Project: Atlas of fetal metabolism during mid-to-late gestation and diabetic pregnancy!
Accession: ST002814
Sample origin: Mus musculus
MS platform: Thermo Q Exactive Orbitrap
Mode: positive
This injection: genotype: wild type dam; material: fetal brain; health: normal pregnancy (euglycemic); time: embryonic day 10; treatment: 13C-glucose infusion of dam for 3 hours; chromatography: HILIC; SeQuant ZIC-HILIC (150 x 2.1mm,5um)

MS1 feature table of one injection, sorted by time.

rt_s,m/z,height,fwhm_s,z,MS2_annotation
428,262.102,6.3e5,15,-,
428,132.115,5.2e5,27,-,
428,124.999,3.8e5,18,-,
428,126.037,3.5e5,24,-,
431,126.022,6.0e7,24,1,
431,251.036,1.4e7,21,1,C4H15N2O6S2+
431,132.066,3.7e6,24,1,
431,376.050,2.2e6,15,1,
431,108.011,2.0e6,24,-,
431,258.061,8.7e5,24,1,
431,501.064,7.0e5,18,1,
431,258.221,6.3e5,24,-,
431,626.078,4.7e5,18,-,
431,127.021,4.7e5,24,-,
431,393.076,3.9e5,15,-,
431,258.001,3.5e5,24,-,
434,132.058,3.2e6,18,-,
434,132.070,2.5e6,24,-,
434,218.079,1.5e6,21,-,
434,465.097,1.2e6,18,1,
434,148.003,4.9e5,34,-,
434,126.017,4.7e5,24,-,
434,126.027,4.7e5,18,-,
434,126.006,4.6e5,21,-,
434,590.111,4.3e5,18,1,
434,110.027,3.7e5,12,-,
434,518.091,3.4e5,18,-,
437,147.076,4.9e7,12,-,C5H10N2O3 [M+H]+
437,90.055,1.8e7,15,1,
437,215.069,8.2e6,21,1,
437,133.073,7.9e6,15,1,
437,130.050,5.1e6,9,-,
437,93.065,3.4e6,21,-,
437,389.178,3.1e6,18,1,
437,132.055,1.3e6,15,-,
440,132.059,5.2e6,18,-,
440,132.092,4.5e6,18,1,
440,132.037,2.4e6,24,1,
440,132.097,2.0e6,15,-,
440,132.064,1.3e6,18,-,
443,132.076,7.3e8,24,1,C4H10N3O2+
443,133.080,3.4e7,24,1,
443,263.145,9.5e6,18,1,C8H19N6O4+
443,114.066,1.1e6,30,1,
443,235.041,7.7e5,21,-,
446,132.093,5.4e6,21,1,
446,132.061,4.4e6,12,-,
446,132.080,3.2e6,27,-,
446,132.087,2.4e6,15,-,
446,343.163,1.1e6,27,1,
446,132.090,9.1e5,27,-,
446,147.069,6.4e5,15,-,
446,278.145,4.5e5,18,-,
446,147.097,4.2e5,18,-,
449,110.027,5.6e6,21,1,
449,664.114,3.2e6,21,1,
449,348.069,1.4e6,21,1,
449,332.560,1.3e6,24,2,
449,132.098,9.7e5,21,-,
452,147.076,1.0e8,21,1,Glutamine; C5H10N2O3 [M+H]+
452,130.050,1.4e7,24,1,
452,133.060,5.9e6,24,1,
452,132.035,1.7e6,30,1,
452,150.086,1.6e6,18,1,
452,293.144,8.7e5,18,1,C10H21N4O6+
452,148.073,8.3e5,24,1,
458,156.076,1.8e7,24,1,C6H9N3O2 [M+H]+
458,190.118,9.5e5,18,-,
458,110.071,8.4e5,18,-,
458,473.118,5.6e5,21,1,
458,358.163,4.3e5,21,1,
458,147.057,3.8e5,15,-,
461,446.185,1.2e6,18,1,C16H32NO13+
461,278.124,8.9e5,18,1,
461,330.071,4.1e5,18,-,
464,308.090,1.5e7,21,1,
467,106.050,1.9e6,12,1,
467,491.155,1.6e6,15,1,
467,190.070,7.9e5,18,1,
467,315.142,5.8e5,15,-,
467,315.157,5.2e5,21,1,
467,361.181,4.1e5,21,1,
470,104.071,7.5e6,18,1,
470,216.062,3.4e6,21,1,
470,185.070,1.8e6,12,-,
470,87.044,4.2e5,21,1,
470,86.060,4.1e5,21,-,
470,184.009,3.7e5,40,-,
473,184.006,2.7e6,21,1,
473,184.043,2.0e6,15,1,
473,399.128,9.6e5,18,1,
473,184.109,9.2e5,15,-,
473,183.873,3.6e5,21,-,
476,184.073,5.7e8,27,1,C5H15NO4P+
476,367.138,7.1e7,21,1,C10H29N2O8P2+
476,148.060,5.1e7,24,-,
476,149.063,1.1e7,21,-,
476,150.067,8.8e6,24,1,
476,550.203,1.4e6,15,1,
476,427.104,8.3e5,30,1,
476,124.999,6.4e5,18,-,
476,102.055,4.3e5,27,-,
479,184.102,2.8e6,24,1,
479,76.040,2.0e6,15,1,
479,184.138,1.6e6,21,1,
479,184.059,8.8e5,30,-,
479,98.984,4.9e5,18,-,
482,184.064,4.4e6,30,-,
482,184.082,3.1e6,18,-,
482,395.160,2.1e6,33,1,
482,184.061,1.3e6,27,-,
482,206.055,8.6e5,36,-,
482,184.090,7.9e5,24,-,
482,184.087,6.8e5,21,-,
485,134.044,2.1e6,12,-,
485,184.038,1.1e6,12,-,
485,184.085,1.1e6,27,-,
485,184.056,1.0e6,21,-,
485,184.106,9.4e5,27,-,
485,339.141,7.5e5,33,-,
485,184.094,4.5e5,33,-,
485,389.120,4.2e5,24,-,
488,162.076,1.6e7,18,1,
488,76.040,1.6e6,18,-,
488,144.065,1.0e6,22,1,C6H10NO3+
488,582.208,6.5e5,18,1,
488,168.043,4.9e5,22,-,
488,116.071,3.7e5,37,-,
491,399.143,9.1e6,22,1,S-adenosyl-L-methionine; C15H22N6O5S [M+H]+
491,134.044,3.6e6,13,1,
491,176.055,2.7e6,19,1,
491,176.103,1.9e6,22,1,
491,246.079,4.4e5,31,-,
491,402.153,3.5e5,22,1,
491,158.044,3.4e5,19,-,
494,104.071,1.1e6,16,-,
494,118.061,7.9e5,19,-,
494,245.112,4.5e5,22,1,
497,489.113,3.9e6,19,1,Citicoline; C14H26N4O11P2 [M+H]+
497,157.080,9.8e5,50,1,
497,245.060,4.7e5,16,2,
500,173.021,5.7e5,19,-,
504,262.050,2.1e6,58,-,
504,276.118,1.5e6,19,1,C10H18N3O6+
507,395.108,6.9e5,19,1,
507,231.097,6.0e5,22,1,
510,212.043,1.7e7,19,1,
510,423.077,1.3e6,13,1,
510,104.071,7.7e5,16,-,
510,423.129,6.9e5,16,1,
513,608.087,2.3e6,19,1,
513,132.076,1.1e6,16,-,
513,625.113,8.7e5,19,1,
513,204.086,6.2e5,19,1,
516,192.032,3.7e6,28,1,
516,428.035,1.9e6,25,1,
516,195.042,7.7e5,28,1,
519,353.061,7.2e5,16,-,
523,110.071,5.0e5,53,-,
526,142.026,9.6e6,25,1,
526,283.044,1.4e6,19,1,C4H17N2O8P2+
526,424.063,5.2e5,16,-,
526,353.113,4.4e5,16,1,
529,122.081,3.5e5,88,-,
529,262.102,3.3e5,19,1,
532,248.076,3.7e5,19,-,
548,447.066,1.3e6,19,1,
548,198.097,1.1e6,19,1,
551,198.076,3.4e5,19,1,
554,191.066,3.5e5,19,1,
557,171.005,3.5e5,19,1,
563,291.129,5.2e5,19,1,Argininosuccinic acid; C10H18N4O6 [M+H]+
567,184.073,6.5e6,32,-,C5H15NO4P+
567,584.087,5.3e5,19,1,C15H28N3O17P2+
573,194.084,5.2e5,619,1,
573,239.138,4.4e5,586,1,C12H19N2O3+
576,212.094,2.4e7,178,1,C7H18NO4S+
576,508.001,6.2e6,19,1,
576,177.050,1.4e6,16,-,
576,525.028,4.0e5,19,1,
579,570.997,1.4e6,22,1,
579,118.086,9.5e5,250,-,
579,529.968,6.4e5,19,1,
579,134.044,4.5e5,16,1,
579,178.053,4.3e5,19,-,
583,243.073,3.5e5,32,-,
586,375.113,3.5e5,19,1,
589,175.144,1.4e6,23,1,C8H19N2O2+
589,304.160,6.5e5,19,1,C11H22N5O5+
592,276.154,4.9e5,19,1,C11H22N3O5+
595,305.097,2.7e6,17,1,
595,408.160,3.7e5,17,1,
599,327.078,3.8e5,20,1,
605,147.112,2.0e6,20,1,
609,104.107,5.5e6,10,-,
612,613.157,6.3e6,20,1,
612,307.082,1.7e6,16,2,
612,309.164,1.1e6,20,1,
612,635.139,4.7e5,20,1,
618,203.150,9.0e6,23,1,
625,104.107,3.6e7,27,1,
625,105.110,2.1e6,27,1,
639,104.107,1.4e7,23,-,
642,502.000,8.8e5,23,1,
645,210.060,1.8e6,20,1,
649,215.015,2.3e6,20,1,
649,104.071,1.1e6,194,-,
659,189.159,2.4e6,24,1,C9H21N2O2+
662,191.138,1.5e6,20,1,
665,306.092,3.8e5,20,1,C10H16N3O8+
672,133.097,1.1e7,31,1,
672,116.071,2.8e6,31,1,C5H9NO2 [M+H]+
672,115.087,9.4e5,31,1,
672,134.100,7.7e5,31,1,
672,344.184,4.4e5,21,1,
693,189.134,1.2e6,28,1,Targinine; C7H16N4O2 [M+H]+
703,161.128,5.2e6,24,1,N-Methyllysine; C7H16N2O2 [M+H]+
703,372.215,3.3e5,21,1,
741,169.094,1.5e6,20,-,C6H14N2NaO2+
741,147.093,3.4e5,26,1,
745,147.112,6.0e7,26,1,
745,130.086,3.9e6,26,1,C6H12NO2+
745,358.199,3.6e6,29,1,
745,293.217,2.6e6,20,1,
745,148.109,4.7e5,26,1,
748,191.102,3.4e5,26,1,
754,322.076,5.5e6,16,1,C11H16NO10+
754,468.181,1.9e6,19,1,
757,246.180,8.3e5,23,1,
757,344.057,7.0e5,26,1,
777,175.118,5.0e7,33,1,Arginine; C6H14N4O2 [M+H]+
777,386.205,9.6e5,26,1,
777,118.086,8.9e5,269,-,C5H12NO2+
781,176.116,6.8e5,33,1,
781,197.100,6.1e5,27,1,Arginine; C6H14N4O2 [M+Na]+
781,349.229,3.5e5,20,1,
814,189.134,7.6e6,28,1,Homoarginine; C7H16N4O2 [M+H]+
1078,158.165,1.2e6,66,1,C8H20N3+
1088,128.953,1.7e7,10,-,
1095,234.076,6.3e5,336,1,
1101,128.953,4.2e7,22,1,
1101,168.945,2.3e7,25,1,
1101,234.917,1.2e7,25,1,
1101,296.917,7.5e6,25,1,
1101,274.909,7.1e6,25,1,
1101,318.899,5.2e6,25,1,
1101,380.899,3.6e6,25,1,
1101,274.935,3.2e6,25,1,
1101,340.881,2.6e6,25,1,
1101,358.917,2.6e6,25,1,
1101,526.881,2.6e6,25,1,
1101,212.935,2.4e6,25,1,
1101,106.972,1.8e6,32,1,
1101,402.881,1.8e6,25,1,
1101,252.927,1.6e6,25,1,
1101,464.881,1.5e6,22,1,
1101,548.863,1.4e6,22,1,
1101,486.863,1.2e6,22,1,
1101,380.873,1.1e6,25,1,
1101,632.845,1.1e6,22,1,
1101,610.863,1.0e6,19,1,
1101,424.863,9.7e5,25,1,
1101,442.899,8.8e5,25,1,
1101,716.827,8.0e5,22,1,
1101,570.845,7.5e5,19,1,
1101,446.845,6.8e5,19,1,
1101,694.845,6.7e5,22,1,
1101,800.809,5.8e5,22,1,
1101,654.827,4.9e5,19,1,
1101,208.938,4.7e5,25,-,
1101,778.827,3.6e5,25,1,
1101,884.791,3.3e5,22,1,
1104,118.086,6.7e5,124,-,
1117,250.891,1.6e6,20,1,
1117,78.956,1.5e6,14,-,
1117,312.891,8.4e5,20,1,
1117,290.883,7.0e5,17,-,
1117,334.873,5.1e5,20,-,
1117,396.873,3.9e5,17,-,
1120,184.919,3.4e6,20,1,
1120,228.909,4.1e5,24,-,
1120,290.909,3.4e5,20,-,
1124,144.927,1.2e7,31,1,
1124,306.857,3.6e5,24,-,
1127,94.930,2.2e6,10,-,
1127,266.865,1.1e6,24,1,
1127,328.865,5.7e5,24,1,
1130,200.893,2.8e6,31,1,
1130,78.956,2.0e6,31,-,
1130,244.883,4.4e5,27,-,
1130,306.883,3.9e5,27,1,
1134,160.901,1.3e7,27,1,
1134,216.867,1.8e6,24,1,
1134,282.838,1.2e6,27,1,
1134,260.857,1.0e6,24,1,
1134,344.839,6.5e5,27,1,
1134,322.857,5.9e5,24,1,
1134,122.945,5.4e5,37,-,
1137,176.875,7.4e6,27,1,
1137,94.930,3.5e6,17,-,
1137,138.919,9.0e5,27,-,
1137,298.812,8.2e5,24,1,
1137,276.830,5.6e5,24,1,
1137,96.928,5.6e5,30,-,
1137,360.812,4.8e5,24,1,
1141,250.050,1.7e6,76,1,C7H17KNO4S+
1144,118.086,5.9e5,248,-,C5H12NO2+
1372,212.094,1.2e7,210,1,C7H18NO4S+
1372,194.084,5.4e5,210,-,
1372,276.195,5.0e5,23,1,C17H26NO2+
1375,313.142,7.1e5,23,1,
1375,228.195,6.9e5,23,1,C13H26NO2+
1388,202.180,5.7e5,41,1,
1388,274.273,3.4e5,17,1,
